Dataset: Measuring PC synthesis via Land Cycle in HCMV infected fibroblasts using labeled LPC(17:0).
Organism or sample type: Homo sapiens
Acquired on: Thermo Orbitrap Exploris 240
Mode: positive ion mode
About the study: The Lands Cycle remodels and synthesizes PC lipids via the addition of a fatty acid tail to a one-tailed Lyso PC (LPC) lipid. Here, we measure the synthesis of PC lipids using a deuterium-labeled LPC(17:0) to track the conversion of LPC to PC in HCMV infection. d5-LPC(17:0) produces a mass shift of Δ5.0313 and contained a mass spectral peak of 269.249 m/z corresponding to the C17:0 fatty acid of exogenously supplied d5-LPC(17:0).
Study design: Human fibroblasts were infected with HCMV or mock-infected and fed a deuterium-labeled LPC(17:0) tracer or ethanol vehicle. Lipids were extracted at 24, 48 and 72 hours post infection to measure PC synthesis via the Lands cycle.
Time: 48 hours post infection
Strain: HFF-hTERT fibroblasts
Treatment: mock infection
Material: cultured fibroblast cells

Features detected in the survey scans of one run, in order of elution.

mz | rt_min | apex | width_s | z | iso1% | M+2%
513.8427 | 0.38 | 7.4e4 | 3 | - | - | -
513.8426 | 1.32 | 1.2e5 | 3 | - | - | -
658.5110 | 1.43 | 6.6e4 | 6 | - | - | -
434.6908 | 1.44 | 1.3e5 | 32 | - | - | -
548.6108 | 1.46 | 2.8e5 | 26 | - | - | -
372.7380 | 1.46 | 2.1e5 | 16 | - | - | -
762.6224 | 1.46 | 1.8e5 | 13 | - | - | -
256.8207 | 1.46 | 1.7e5 | 16 | - | - | -
757.6657 | 1.46 | 1.3e5 | 11 | - | - | -
782.4425 | 1.47 | 7.9e5 | 20 | - | - | -
772.5318 | 1.47 | 3.9e5 | 19 | - | - | -
775.4901 | 1.47 | 3.8e5 | 22 | 1 | 23 | -
774.5287 | 1.47 | 3.3e5 | 19 | - | - | -
606.5695 | 1.47 | 3.1e5 | 16 | - | - | -
432.6937 | 1.47 | 2.7e5 | 25 | - | - | -
840.4013 | 1.47 | 2.6e5 | 14 | - | - | -
724.4837 | 1.47 | 2.0e5 | 13 | 1 | 53 | 69
1314.0542 | 1.47 | 1.6e5 | 13 | - | - | -
668.5222 | 1.47 | 1.6e5 | 21 | - | - | -
768.5378 | 1.47 | 1.6e5 | 13 | - | - | -
374.7351 | 1.47 | 1.5e5 | 33 | - | - | -
370.7410 | 1.47 | 1.3e5 | 11 | - | - | -
771.5703 | 1.47 | 1.2e5 | 14 | - | - | -
759.6628 | 1.47 | 1.2e5 | 11 | - | - | -
766.6154 | 1.47 | 1.0e5 | 8 | - | - | -
1282.3266 | 1.47 | 8.0e4 | 11 | - | - | -
750.7135 | 1.47 | 7.7e4 | 9 | - | - | -
720.4898 | 1.47 | 7.3e4 | 25 | - | - | -
1299.6319 | 1.47 | 6.6e4 | 5 | - | - | -
958.3152 | 1.48 | 3.7e5 | 17 | - | - | -
765.5793 | 1.48 | 2.3e5 | 13 | - | - | -
781.4811 | 1.48 | 2.0e5 | 28 | - | - | -
1304.0688 | 1.48 | 1.9e5 | 23 | - | - | -
781.4450 | 1.48 | 1.6e5 | 10 | - | - | -
1281.2905 | 1.48 | 1.6e5 | 13 | - | - | -
610.5637 | 1.48 | 1.5e5 | 25 | - | - | -
723.4857 | 1.48 | 1.3e5 | 11 | - | - | -
779.9649 | 1.48 | 1.0e5 | 11 | - | - | -
1309.1026 | 1.48 | 9.1e4 | 11 | - | - | -
1036.3379 | 1.48 | 7.4e4 | 9 | - | - | -
778.9662 | 1.48 | 7.0e4 | 10 | - | - | -
761.6596 | 1.48 | 6.8e4 | 14 | - | - | -
1065.3204 | 1.48 | 6.2e4 | 11 | - | - | -
784.4395 | 1.49 | 6.7e5 | 29 | 1 | 16 | -
956.3182 | 1.49 | 3.6e5 | 18 | - | - | -
770.5346 | 1.49 | 3.4e5 | 11 | - | - | -
767.5765 | 1.49 | 3.0e5 | 19 | - | - | -
769.5735 | 1.49 | 2.3e5 | 14 | - | - | -
1301.1086 | 1.49 | 2.2e5 | 14 | - | - | -
773.4932 | 1.49 | 2.2e5 | 12 | - | - | -
550.6079 | 1.49 | 2.0e5 | 33 | - | - | -
776.5256 | 1.49 | 1.9e5 | 12 | - | - | -
902.3535 | 1.49 | 1.8e5 | 15 | - | - | -
1290.2415 | 1.49 | 1.8e5 | 9 | - | - | -
788.4332 | 1.49 | 1.7e5 | 27 | - | - | -
1285.2858 | 1.49 | 1.4e5 | 8 | - | - | -
811.4218 | 1.49 | 1.3e5 | 8 | - | - | -
951.3631 | 1.49 | 1.3e5 | 14 | - | - | -
1299.1137 | 1.49 | 1.3e5 | 13 | - | - | -
753.4633 | 1.49 | 1.2e5 | 8 | - | - | -
1289.2034 | 1.49 | 1.2e5 | 13 | - | - | -
809.4247 | 1.49 | 1.2e5 | 4 | - | - | -
1136.1856 | 1.49 | 1.1e5 | 15 | - | - | -
904.3510 | 1.49 | 1.1e5 | 14 | - | - | -
1276.3354 | 1.49 | 1.1e5 | 11 | - | - | -
1370.0161 | 1.49 | 1.1e5 | 9 | - | - | -
1273.3776 | 1.49 | 9.4e4 | 8 | - | - | -
950.8827 | 1.49 | 9.3e4 | 10 | - | - | -
1301.6291 | 1.49 | 9.3e4 | 8 | - | - | -
956.8362 | 1.49 | 8.9e4 | 11 | - | - | -
814.4175 | 1.49 | 8.7e4 | 6 | - | - | -
776.4517 | 1.49 | 8.6e4 | 25 | - | - | -
565.3623 | 1.49 | 7.6e4 | 18 | - | - | -
754.7072 | 1.49 | 7.4e4 | 13 | - | - | -
755.4602 | 1.49 | 7.2e4 | 13 | - | - | -
781.9621 | 1.49 | 7.1e4 | 12 | - | - | -
752.4647 | 1.49 | 6.9e4 | 15 | - | - | -
773.5673 | 1.49 | 6.6e4 | 11 | - | - | -
839.4026 | 1.49 | 6.2e4 | 11 | - | - | -
777.4872 | 1.50 | 4.3e5 | 30 | - | - | -
490.6522 | 1.50 | 2.3e5 | 33 | - | - | -
1296.1542 | 1.50 | 1.9e5 | 13 | - | - | -
1302.1494 | 1.50 | 1.6e5 | 12 | - | - | -
763.5821 | 1.50 | 1.5e5 | 11 | - | - | -
428.6995 | 1.50 | 1.2e5 | 13 | - | - | -
1297.1936 | 1.50 | 1.2e5 | 9 | - | - | -
810.4232 | 1.50 | 1.2e5 | 11 | - | - | -
783.4776 | 1.50 | 1.1e5 | 25 | - | - | -
665.5274 | 1.50 | 1.1e5 | 4 | - | - | -
955.3572 | 1.50 | 1.0e5 | 10 | - | - | -
953.8407 | 1.50 | 9.9e4 | 14 | - | - | -
946.4062 | 1.50 | 8.2e4 | 8 | 1 | 88 | 97
1275.3736 | 1.50 | 8.2e4 | 10 | - | - | -
758.6272 | 1.50 | 7.9e4 | 13 | - | - | -
945.9271 | 1.50 | 7.4e4 | 7 | - | - | -
1297.1191 | 1.50 | 7.0e4 | 4 | - | - | -
1041.2964 | 1.50 | 6.7e4 | 8 | - | - | -
1487.9313 | 1.50 | 6.3e4 | 8 | - | - | -
1306.0660 | 1.51 | 3.2e5 | 18 | - | - | -
960.3121 | 1.51 | 2.6e5 | 14 | - | - | -
844.3948 | 1.51 | 1.7e5 | 14 | - | - | -
764.6186 | 1.51 | 1.5e5 | 12 | - | - | -
1283.2871 | 1.51 | 1.3e5 | 12 | - | - | -
1294.1589 | 1.51 | 1.1e5 | 13 | - | - | -
1279.2930 | 1.51 | 1.0e5 | 6 | - | - | -
544.6168 | 1.51 | 9.1e4 | 12 | - | - | -
1076.2310 | 1.51 | 8.8e4 | 16 | - | - | -
751.4661 | 1.51 | 8.5e4 | 12 | - | - | -
1425.9795 | 1.51 | 8.4e4 | 9 | 1 | 48 | 78
1062.8429 | 1.51 | 8.4e4 | 5 | - | - | -
1287.2825 | 1.51 | 8.0e4 | 16 | - | - | -
521.3362 | 1.51 | 7.6e4 | 17 | - | - | -
1369.0203 | 1.51 | 7.4e4 | 5 | - | - | -
1213.6931 | 1.51 | 7.2e4 | 5 | - | - | -
1274.3377 | 1.51 | 6.9e4 | 10 | - | - | -
1483.9382 | 1.51 | 6.7e4 | 16 | - | - | -
1064.3219 | 1.51 | 6.7e4 | 6 | - | - | -
1250.1074 | 1.51 | 6.6e4 | 8 | - | - | -
1271.3806 | 1.51 | 6.4e4 | 11 | - | - | -
1372.0160 | 1.51 | 6.3e4 | 15 | - | - | -
786.4363 | 1.52 | 3.5e5 | 28 | - | - | -
778.4487 | 1.52 | 3.3e5 | 24 | 1 | 16 | -
1312.0573 | 1.52 | 2.6e5 | 18 | - | - | -
900.3567 | 1.52 | 2.5e5 | 24 | - | - | -
476.3065 | 1.52 | 2.5e5 | 15 | - | - | -
842.3979 | 1.52 | 2.3e5 | 16 | - | - | -
666.5253 | 1.52 | 2.3e5 | 18 | 1 | 26 | -
1295.1966 | 1.52 | 2.1e5 | 12 | - | - | -
604.5725 | 1.52 | 1.9e5 | 26 | - | - | -
1018.2709 | 1.52 | 1.9e5 | 18 | - | - | -
1288.2421 | 1.52 | 1.8e5 | 13 | - | - | -
783.4415 | 1.52 | 1.7e5 | 13 | - | - | -
1307.1052 | 1.52 | 1.6e5 | 12 | - | - | -
662.5315 | 1.52 | 1.4e5 | 24 | - | - | -
1020.2678 | 1.52 | 1.3e5 | 18 | - | - | -
812.4207 | 1.52 | 1.3e5 | 9 | 1 | 76 | -
952.3246 | 1.52 | 9.5e4 | 19 | - | - | -
949.8835 | 1.52 | 9.4e4 | 9 | - | - | -
780.9636 | 1.52 | 9.0e4 | 8 | - | - | -
778.5229 | 1.52 | 8.4e4 | 14 | - | - | -
846.3924 | 1.52 | 8.0e4 | 10 | - | - | -
1316.0518 | 1.52 | 7.3e4 | 10 | - | - | -
841.3996 | 1.52 | 6.9e4 | 9 | - | - | -
869.3803 | 1.52 | 6.5e4 | 6 | - | - | -
753.6714 | 1.52 | 6.4e4 | 11 | - | - | -
1485.9354 | 1.52 | 6.3e4 | 8 | - | - | -
780.4455 | 1.53 | 7.1e5 | 26 | - | - | -
1308.0636 | 1.53 | 4.1e5 | 18 | - | - | -
1303.1081 | 1.53 | 2.7e5 | 15 | - | - | -
664.5283 | 1.53 | 2.6e5 | 18 | - | - | -
1016.2736 | 1.53 | 2.4e5 | 19 | - | - | -
1305.1061 | 1.53 | 2.3e5 | 12 | - | - | -
1293.1980 | 1.53 | 2.1e5 | 13 | - | - | -
1014.2769 | 1.53 | 2.0e5 | 18 | - | - | -
838.4043 | 1.53 | 2.0e5 | 20 | - | - | -
722.4868 | 1.53 | 1.9e5 | 19 | - | - | -
962.3089 | 1.53 | 1.8e5 | 11 | - | - | -
1366.0225 | 1.53 | 1.6e5 | 11 | - | - | -
1074.2330 | 1.53 | 1.6e5 | 12 | - | - | -
1132.1908 | 1.53 | 1.5e5 | 13 | - | - | -
836.4068 | 1.53 | 1.4e5 | 9 | - | - | -
1286.2453 | 1.53 | 1.4e5 | 13 | - | - | -
953.3603 | 1.53 | 1.3e5 | 11 | 1 | 40 | -
1278.3325 | 1.53 | 1.2e5 | 10 | - | - | -
755.6686 | 1.53 | 1.2e5 | 11 | - | - | -
954.8397 | 1.53 | 1.0e5 | 9 | 1 | 75 | -
1292.2399 | 1.53 | 1.0e5 | 8 | - | - | -
894.3658 | 1.53 | 9.0e4 | 23 | - | - | -
964.3070 | 1.53 | 8.1e4 | 8 | - | - | -
1294.6775 | 1.53 | 8.1e4 | 6 | 1 | 72 | -
1481.9410 | 1.53 | 7.7e4 | 17 | - | - | -
616.5983 | 1.53 | 7.2e4 | 25 | - | - | -
670.5193 | 1.53 | 6.9e4 | 13 | - | - | -
1423.9827 | 1.53 | 6.7e4 | 12 | 1 | 65 | -
1030.3879 | 1.53 | 6.5e4 | 6 | - | - | -
1066.3218 | 1.53 | 6.4e4 | 7 | - | - | -
778.4824 | 1.53 | 6.3e4 | 7 | - | - | -
986.2961 | 1.53 | 6.2e4 | 11 | - | - | -
1310.0610 | 1.54 | 3.4e5 | 23 | - | - | -
898.3596 | 1.54 | 3.0e5 | 18 | - | - | -
1300.1512 | 1.54 | 2.2e5 | 13 | - | - | -
488.6552 | 1.54 | 2.1e5 | 29 | - | - | -
546.6137 | 1.54 | 2.0e5 | 19 | - | - | -
896.3629 | 1.54 | 2.0e5 | 20 | - | - | -
760.6251 | 1.54 | 1.6e5 | 11 | - | - | -
1368.0201 | 1.54 | 1.3e5 | 11 | - | - | -
552.6049 | 1.54 | 1.2e5 | 9 | - | - | -
1302.0741 | 1.54 | 1.1e5 | 12 | - | - | -
494.6463 | 1.54 | 9.5e4 | 12 | - | - | -
1072.2362 | 1.54 | 8.8e4 | 14 | - | - | -
952.3619 | 1.54 | 8.3e4 | 9 | - | - | -
860.4645 | 1.54 | 6.7e4 | 11 | - | - | -
1022.2657 | 1.54 | 6.5e4 | 11 | - | - | -
779.4841 | 1.55 | 3.6e5 | 28 | - | - | -
430.6966 | 1.55 | 2.8e5 | 13 | - | - | -
608.5666 | 1.55 | 2.6e5 | 30 | - | - | -
1298.1530 | 1.55 | 2.5e5 | 11 | - | - | -
388.2542 | 1.55 | 2.0e5 | 20 | - | - | -
1291.2011 | 1.55 | 1.6e5 | 12 | - | - | -
1012.2803 | 1.55 | 1.2e5 | 23 | - | - | -
